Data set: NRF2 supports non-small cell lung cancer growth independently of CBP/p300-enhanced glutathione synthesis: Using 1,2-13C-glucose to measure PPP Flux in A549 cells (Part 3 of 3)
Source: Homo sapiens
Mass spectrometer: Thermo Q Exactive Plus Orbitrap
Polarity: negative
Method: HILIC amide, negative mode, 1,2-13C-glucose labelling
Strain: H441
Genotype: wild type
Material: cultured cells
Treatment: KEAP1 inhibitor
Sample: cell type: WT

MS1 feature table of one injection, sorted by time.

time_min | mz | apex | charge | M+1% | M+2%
2.80 | 201.053 | 4.1e5 | - | - | -
2.80 | 61.017 | 1.6e6 | - | - | -
2.81 | 96.921 | 1.7e6 | - | - | -
2.82 | 125.899 | 5.5e5 | - | - | -
2.83 | 139.984 | 1.7e6 | - | - | -
2.83 | 128.034 | 1.9e6 | - | - | -
2.83 | 61.017 | 1.6e6 | 1 | 3 | -
2.84 | 61.987 | 1.9e6 | - | - | -
2.84 | 96.968 | 9.0e5 | - | - | -
2.84 | 275.104 | 3.3e5 | - | - | -
2.84 | 296.054 | 3.2e5 | - | - | -
2.85 | 60.016 | 3.3e6 | - | - | -
2.85 | 139.984 | 2.6e6 | - | - | -
2.85 | 125.899 | 5.3e5 | - | - | -
2.86 | 96.921 | 2.0e6 | - | - | -
2.87 | 139.984 | 2.6e6 | - | - | -
2.87 | 134.046 | 1.3e6 | - | - | -
2.88 | 61.987 | 1.7e6 | - | - | -
2.89 | 139.984 | 2.6e6 | - | - | -
2.90 | 61.017 | 1.5e6 | - | - | -
2.91 | 96.968 | 2.1e6 | - | - | -
2.91 | 60.016 | 3.3e6 | - | - | -
2.91 | 96.921 | 2.1e6 | - | - | -
2.91 | 125.899 | 4.8e5 | - | - | -
2.92 | 128.034 | 2.6e6 | - | - | -
2.92 | 61.987 | 1.9e6 | - | - | -
2.92 | 108.901 | 1.3e6 | - | - | -
2.92 | 110.898 | 9.2e5 | - | - | -
2.92 | 130.041 | 3.1e5 | - | - | -
2.93 | 145.013 | 4.6e5 | - | - | -
2.93 | 60.016 | 3.0e6 | 1 | 3 | -
2.93 | 180.033 | 4.8e5 | 1 | 12 | -
2.94 | 139.983 | 1.8e6 | - | - | -
2.94 | 96.968 | 1.2e6 | - | - | -
2.95 | 148.006 | 3.8e5 | - | - | -
2.96 | 215.103 | 9.1e5 | - | - | -
2.96 | 224.067 | 7.7e5 | - | - | -
2.96 | 294.032 | 3.6e5 | 1 | 17 | 12
2.96 | 96.921 | 2.2e6 | - | - | -
2.96 | 261.055 | 1.9e6 | 1 | 16 | 7
